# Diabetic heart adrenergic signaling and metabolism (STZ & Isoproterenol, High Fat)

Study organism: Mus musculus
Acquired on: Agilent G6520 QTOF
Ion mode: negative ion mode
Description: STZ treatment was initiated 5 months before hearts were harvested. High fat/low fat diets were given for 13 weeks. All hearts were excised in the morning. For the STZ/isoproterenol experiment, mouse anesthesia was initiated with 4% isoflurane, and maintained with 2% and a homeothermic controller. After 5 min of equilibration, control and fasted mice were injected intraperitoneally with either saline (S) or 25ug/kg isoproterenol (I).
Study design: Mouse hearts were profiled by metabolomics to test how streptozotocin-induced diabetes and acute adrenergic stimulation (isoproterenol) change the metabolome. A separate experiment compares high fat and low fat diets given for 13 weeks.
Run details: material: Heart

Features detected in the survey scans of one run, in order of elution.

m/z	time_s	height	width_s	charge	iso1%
460.285	1104	7.0e2	7	-	-
661.344	1105	7.1e2	45	-	-
380.884	1105	6.8e2	15	-	-
406.229	1105	6.4e2	6	-	-
316.044	1105	6.3e2	15	-	-
491.239	1106	1.2e3	4	-	-
250.965	1106	1.2e3	15	-	-
446.217	1106	9.6e2	9	-	-
474.244	1106	7.1e2	16	-	-
544.279	1106	6.3e2	11	-	-
477.244	1107	1.2e3	12	-	-
235.908	1107	9.3e2	72	-	-
1159.945	1107	8.3e2	95	-	-
582.333	1107	8.2e2	12	-	-
248.955	1107	7.6e2	14	-	-
189.063	1108	8.8e2	10	-	-
409.260	1108	8.4e2	24	-	-
329.073	1108	7.4e2	35	-	-
329.079	1109	8.0e2	8	-	-
261.107	1109	7.7e2	9	-	-
191.043	1109	6.3e2	21	-	-
579.302	1110	7.0e2	18	-	-
219.069	1110	6.4e2	4	-	-
459.275	1111	1.0e3	7	-	-
938.955	1111	9.1e2	217	-	-
470.237	1111	8.7e2	24	-	-
196.981	1111	8.5e2	32	-	-
637.317	1111	7.8e2	13	-	-
477.308	1111	7.3e2	11	-	-
195.017	1111	6.9e2	15	-	-
331.082	1111	6.6e2	13	-	-
203.076	1112	8.4e2	13	-	-
365.204	1113	9.8e2	30	-	-
388.114	1113	9.2e2	11	-	-
673.326	1113	8.9e2	19	-	-
828.954	1113	8.8e2	101	-	-
333.157	1113	8.1e2	6	-	-
472.232	1113	7.0e2	12	-	-
375.164	1113	6.4e2	11	-	-
161.035	1114	1.0e3	11	-	-
217.089	1114	8.0e2	5	-	-
289.055	1114	7.3e2	9	-	-
591.300	1114	7.3e2	11	-	-
459.285	1115	1.1e3	19	-	-
145.040	1115	1.0e3	12	-	-
406.224	1115	8.4e2	18	-	-
486.230	1115	6.9e2	32	-	-
505.259	1116	1.1e3	25	-	-
326.007	1117	9.2e2	27	-	-
445.245	1117	7.7e2	19	-	-
230.901	1117	7.4e2	16	-	-
352.839	1118	1.1e3	29	-	-
418.216	1119	1.1e3	23	-	-
409.257	1119	8.1e2	9	-	-
671.305	1119	7.0e2	23	-	-
391.225	1119	6.7e2	6	-	-
475.271	1120	1.0e3	38	-	-
346.860	1120	9.4e2	44	3	103
529.264	1120	8.4e2	30	-	-
464.254	1120	8.1e2	27	-	-
196.987	1120	7.8e2	16	-	-
276.205	1120	6.6e2	32	-	-
546.279	1120	6.5e2	27	-	-
365.870	1121	1.1e3	55	-	-
465.230	1121	9.4e2	23	-	-
217.090	1121	7.3e2	13	-	-
519.267	1121	6.9e2	10	-	-
283.247	1121	6.5e2	68	-	-
364.216	1122	1.2e3	8	-	-
673.327	1122	8.9e2	69	-	-
297.807	1122	8.0e2	37	-	-
517.262	1122	7.9e2	6	-	-
216.899	1122	7.5e2	50	-	-
582.339	1123	7.3e2	26	-	-
211.919	1123	7.3e2	14	-	-
329.077	1123	7.3e2	26	-	-
299.803	1123	6.7e2	54	-	-
444.221	1124	1.2e3	16	-	-
465.224	1124	9.5e2	10	-	-
195.897	1124	6.6e2	11	-	-
133.003	1125	1.2e3	9	-	-
347.071	1125	9.1e2	26	-	-
491.248	1126	1.2e3	15	-	-
448.253	1126	9.3e2	16	-	-
477.303	1126	8.9e2	12	-	-
637.322	1126	7.2e2	27	-	-
260.905	1127	8.4e2	10	-	-
259.904	1128	1.1e3	14	-	-
338.879	1128	8.3e2	19	-	-
432.244	1128	7.7e2	14	-	-
120.028	1128	7.0e2	32	-	-
493.232	1128	6.3e2	12	-	-
147.019	1129	7.9e2	25	-	-
472.226	1129	7.4e2	21	-	-
304.150	1129	7.3e2	25	-	-
255.217	1129	7.1e2	17	-	-
492.281	1129	6.4e2	9	-	-
391.222	1130	6.9e2	11	-	-
256.946	1130	6.4e2	17	-	-
116.953	1131	1.1e3	10	-	-
335.883	1131	8.4e2	59	-	-
275.086	1131	7.2e2	13	-	-
318.862	1131	6.4e2	9	-	-
446.221	1132	7.9e2	8	-	-
136.881	1132	7.8e2	28	-	-
517.255	1133	9.2e2	22	-	-
195.016	1133	8.9e2	13	-	-
330.905	1133	8.1e2	28	-	-
448.245	1134	8.6e2	21	-	-
335.887	1134	8.3e2	17	-	-
1004.967	1134	6.8e2	103	-	-
388.113	1135	8.4e2	22	-	-
485.240	1135	7.2e2	30	-	-
409.256	1136	8.4e2	12	-	-
331.081	1136	7.2e2	19	-	-
304.154	1136	6.8e2	8	-	-
250.963	1137	9.7e2	7	-	-
138.929	1137	7.4e2	26	-	-
137.926	1137	7.0e2	22	-	-
321.179	1137	6.9e2	8	-	-
465.230	1138	1.0e3	8	-	-
278.137	1138	9.0e2	43	-	-
333.159	1138	7.2e2	15	-	-
141.008	1138	6.3e2	9	-	-
504.276	1139	1.2e3	7	-	-
238.963	1139	1.0e3	13	-	-
130.983	1139	9.1e2	9	-	-
248.958	1139	7.0e2	6	-	-
445.253	1140	7.4e2	8	-	-
177.024	1140	6.8e2	9	-	-
367.867	1140	6.7e2	53	-	-
318.128	1140	6.5e2	49	-	-
492.295	1140	6.3e2	6	-	-
532.292	1141	6.9e2	10	-	-
513.268	1142	9.0e2	32	-	-
326.005	1142	8.0e2	26	-	-
391.229	1142	6.8e2	18	-	-
333.156	1142	6.8e2	20	-	-
472.225	1142	6.7e2	11	-	-
365.205	1143	9.5e2	16	-	-
505.258	1144	1.0e3	26	-	-
196.982	1144	8.5e2	16	-	-
146.016	1144	6.6e2	7	-	-
173.065	1145	7.2e2	31	-	-
341.017	1145	6.9e2	8	-	-
271.082	1145	6.5e2	45	-	-
529.257	1145	6.3e2	6	-	-
490.266	1146	1.1e3	12	-	-
235.907	1146	8.3e2	31	-	-
402.980	1146	7.3e2	22	-	-
637.322	1146	6.3e2	23	-	-
195.020	1147	6.7e2	18	-	-
486.237	1147	6.6e2	7	-	-
230.902	1148	8.3e2	35	-	-
464.255	1148	8.2e2	10	-	-
290.891	1149	1.1e3	16	-	-
591.309	1149	6.8e2	12	-	-
347.193	1150	7.8e2	40	-	-
490.274	1151	1.1e3	14	-	-
338.875	1151	8.1e2	21	-	-
212.915	1151	7.7e2	24	-	-
444.217	1152	8.8e2	16	-	-
517.258	1152	8.8e2	6	-	-
416.248	1153	1.2e3	51	-	-
505.266	1153	8.6e2	7	-	-
211.920	1153	8.2e2	22	-	-
276.032	1153	6.9e2	22	-	-
136.881	1154	7.7e2	41	-	-
418.219	1154	7.3e2	11	-	-
504.279	1155	1.1e3	12	-	-
275.088	1155	7.8e2	14	-	-
446.228	1155	6.9e2	5	-	-
276.208	1155	6.7e2	6	-	-
501.243	1156	1.2e3	12	-	-
959.935	1156	1.0e3	161	-	-
517.249	1156	7.4e2	7	-	-
1009.964	1156	6.7e2	88	-	-
404.208	1156	6.6e2	18	-	-
289.041	1157	1.1e3	14	-	-
309.082	1157	7.8e2	18	-	-
250.966	1158	1.0e3	29	-	-
146.017	1158	7.2e2	22	-	-
192.948	1158	7.1e2	10	-	-
506.273	1159	8.0e2	27	-	-
607.350	1159	7.9e2	32	-	-
404.213	1160	7.0e2	9	-	-
391.234	1160	6.5e2	8	-	-
459.286	1161	1.0e3	14	-	-
197.944	1161	9.6e2	18	-	-
116.919	1161	8.5e2	18	-	-
195.896	1161	8.3e2	8	-	-
479.239	1161	7.2e2	14	-	-
504.271	1162	1.2e3	13	-	-
409.260	1162	8.1e2	32	-	-
470.226	1162	7.7e2	19	-	-
252.999	1162	7.0e2	18	-	-
448.246	1163	8.2e2	5	-	-
275.086	1164	7.4e2	9	-	-
491.240	1165	1.1e3	19	-	-
475.268	1165	8.4e2	23	-	-
195.893	1165	7.7e2	17	-	-
440.849	1165	7.3e2	75	-	-
321.176	1165	7.1e2	69	-	-
256.943	1165	6.9e2	45	-	-
278.140	1166	7.0e2	15	-	-
318.244	1166	6.8e2	14	-	-
404.208	1167	8.6e2	9	-	-
195.019	1167	8.4e2	18	-	-
211.916	1167	8.0e2	10	-	-
333.159	1167	6.8e2	17	-	-
299.802	1167	6.4e2	16	-	-
161.831	1168	1.1e3	12	-	-
643.328	1168	6.3e2	47	-	-
693.938	1169	7.6e2	101	-	-
486.226	1169	7.4e2	12	-	-
530.292	1170	1.1e3	49	-	-
505.250	1170	9.0e2	10	-	-
472.225	1170	7.2e2	25	-	-
347.071	1170	6.8e2	32	-	-
318.865	1170	6.4e2	9	-	-
448.248	1173	8.9e2	11	-	-
330.900	1173	8.8e2	10	-	-
490.265	1174	9.4e2	20	-	-
259.962	1174	7.3e2	13	-	-
196.979	1174	6.5e2	20	-	-
442.844	1175	8.2e2	63	-	-
212.917	1175	7.8e2	9	-	-
1159.944	1175	7.0e2	158	-	-
255.217	1176	1.1e3	43	-	-
459.283	1176	8.7e2	22	-	-
529.263	1176	7.2e2	32	-	-
504.278	1177	1.0e3	21	-	-
318.871	1177	7.3e2	12	-	-
444.219	1178	9.8e2	25	-	-
459.276	1178	9.3e2	18	-	-
402.975	1178	6.7e2	14	-	-
250.964	1179	1.0e3	21	-	-
314.888	1180	9.9e2	74	-	-
253.003	1180	7.9e2	11	-	-
464.251	1180	7.5e2	23	-	-
388.107	1180	7.1e2	17	-	-
637.322	1180	6.8e2	16	-	-
352.838	1182	1.2e3	48	-	-
276.915	1182	7.3e2	9	-	-
289.047	1182	7.2e2	5	-	-
330.902	1183	9.4e2	7	-	-
499.252	1184	8.7e2	26	-	-
516.283	1184	7.2e2	13	-	-
297.805	1185	8.8e2	26	-	-
465.230	1185	8.6e2	26	-	-
338.876	1186	9.8e2	36	-	-
146.016	1186	6.8e2	13	-	-
525.311	1186	6.4e2	23	-	-
505.254	1187	9.7e2	37	-	-
617.325	1187	7.1e2	11	-	-
274.035	1188	1.2e3	33	-	-
513.269	1188	8.2e2	40	-	-
603.932	1188	7.9e2	179	-	-
490.265	1188	7.8e2	9	-	-
409.262	1188	6.8e2	17	-	-
446.228	1188	6.6e2	8	-	-
215.899	1189	9.0e2	18	-	-
448.248	1189	6.4e2	10	-	-
195.893	1190	7.3e2	16	-	-
515.260	1191	9.8e2	5	-	-
517.253	1191	9.1e2	28	-	-
318.131	1191	8.1e2	49	-	-
112.928	1191	7.5e2	12	-	-
211.067	1191	7.2e2	15	-	-
486.232	1191	6.9e2	21	-	-
504.283	1192	8.6e2	14	-	-
711.908	1192	7.1e2	98	-	-
491.241	1193	1.2e3	12	-	-
249.023	1193	9.6e2	19	-	-
490.271	1195	1.1e3	19	-	-
432.243	1196	1.0e3	84	-	-
418.215	1196	9.2e2	27	-	-
192.056	1196	7.6e2	30	-	-
195.022	1196	6.6e2	25	-	-
361.169	1196	6.4e2	31	-	-
504.273	1197	9.4e2	13	-	-
470.233	1197	8.3e2	37	-	-
673.332	1197	7.7e2	25	-	-
333.156	1197	7.7e2	21	-	-
529.266	1197	6.4e2	21	-	-
289.046	1198	8.9e2	7	-	-
211.917	1198	8.8e2	13	-	-
318.242	1198	6.6e2	24	-	-
444.216	1199	8.1e2	14	-	-
617.319	1199	7.9e2	28	1	35
278.137	1199	7.8e2	56	-	-
98.944	1199	6.4e2	11	-	-
409.258	1199	6.4e2	28	-	-
485.239	1200	8.5e2	35	-	-
330.902	1200	8.4e2	10	-	-
419.255	1200	8.1e2	10	-	-
249.020	1200	8.0e2	4	-	-
472.226	1200	6.9e2	22	-	-
515.257	1201	8.2e2	10	-	-
132.985	1201	7.3e2	13	-	-
491.240	1203	1.0e3	24	-	-
404.209	1203	7.5e2	19	-	-
464.249	1203	6.9e2	10	-	-
517.254	1204	7.1e2	19	-	-
531.268	1204	6.7e2	21	-	-
365.209	1205	8.1e2	41	-	-
195.893	1205	7.3e2	8	-	-
177.022	1205	6.9e2	9	-	-
249.024	1206	9.1e2	13	-	-
530.297	1206	9.0e2	48	-	-
505.262	1206	7.7e2	10	-	-
476.306	1207	8.9e2	11	-	-
506.275	1207	6.8e2	20	-	-
314.888	1208	1.1e3	46	-	-
260.904	1208	9.8e2	78	-	-
465.229	1208	8.0e2	21	-	-
141.008	1209	7.3e2	12	-	-
276.915	1209	7.1e2	21	-	-
120.028	1209	7.0e2	26	-	-
297.808	1210	7.2e2	18	-	-
409.262	1210	6.8e2	8	-	-
446.225	1210	6.4e2	6	-	-
395.845	1210	6.4e2	63	-	-
637.317	1210	6.3e2	12	-	-
470.236	1210	6.3e2	7	-	-
270.886	1211	1.0e3	9	-	-
490.262	1212	9.0e2	10	-	-
364.215	1212	8.7e2	15	-	-
367.867	1212	7.9e2	29	-	-
283.248	1213	7.9e2	11	-	-
532.286	1213	7.7e2	26	-	-
445.260	1213	6.7e2	35	-	-
176.884	1214	9.0e2	10	-	-
1039.992	1214	7.5e2	33	-	-
313.893	1214	6.5e2	16	-	-
330.901	1215	1.1e3	8	-	-
274.039	1215	8.9e2	16	-	-
505.256	1215	7.6e2	9	-	-
464.246	1215	7.6e2	26	-	-
448.253	1215	6.7e2	8	-	-
141.004	1215	6.5e2	21	-	-
442.844	1217	9.5e2	58	-	-
255.218	1217	7.9e2	64	-	-
216.899	1217	7.5e2	20	-	-
476.310	1218	1.1e3	34	-	-
327.004	1218	9.8e2	30	-	-
475.265	1218	8.8e2	16	-	-
235.095	1218	8.4e2	12	-	-
345.074	1218	8.2e2	8	-	-
249.021	1218	8.0e2	15	-	-
289.046	1218	7.4e2	21	-	-
313.887	1218	6.9e2	25	-	-
486.233	1218	6.8e2	67	-	-
230.902	1219	8.9e2	78	-	-
275.088	1219	8.8e2	70	-	-
617.316	1219	8.2e2	16	1	50
321.178	1219	7.4e2	44	-	-
490.272	1220	9.3e2	8	-	-
350.843	1220	6.5e2	11	-	-
346.860	1221	8.6e2	86	-	-
250.964	1221	7.1e2	12	-	-
828.955	1221	7.0e2	82	-	-
318.247	1221	6.9e2	17	-	-
212.915	1221	6.5e2	29	-	-
506.272	1221	6.3e2	32	-	-
409.262	1222	6.4e2	26	-	-
211.066	1223	9.3e2	41	-	-
501.246	1225	1.1e3	13	-	-
174.047	1225	1.0e3	35	-	-
444.220	1225	9.4e2	59	-	-
250.967	1225	7.7e2	9	-	-
607.353	1225	6.8e2	18	-	-
515.262	1226	8.6e2	28	-	-
276.913	1226	6.9e2	9	-	-
529.260	1226	6.5e2	24	-	-
283.249	1227	6.7e2	15	-	-
448.249	1228	8.2e2	12	-	-
146.017	1228	6.6e2	70	-	-
581.339	1229	1.1e3	107	-	-
491.249	1229	1.1e3	10	-	-
318.867	1229	9.1e2	56	-	-
442.843	1229	8.7e2	19	-	-
477.246	1230	1.2e3	37	-	-
299.802	1231	6.3e2	21	-	-
475.270	1232	8.3e2	23	-	-
276.917	1232	7.1e2	14	-	-
335.884	1233	1.2e3	94	-	-
459.285	1233	1.1e3	24	-	-
491.239	1233	9.3e2	12	-	-
418.219	1233	6.8e2	24	-	-
235.904	1234	9.0e2	7	-	-
253.001	1234	6.8e2	9	-	-
490.261	1235	1.0e3	72	-	-
339.017	1236	8.3e2	24	-	-
517.260	1236	7.8e2	29	-	-
617.324	1236	6.3e2	11	-	-
250.968	1237	6.3e2	7	-	-
212.915	1237	6.3e2	28	-	-
137.926	1238	8.4e2	78	-	-
446.227	1238	6.5e2	6	-	-
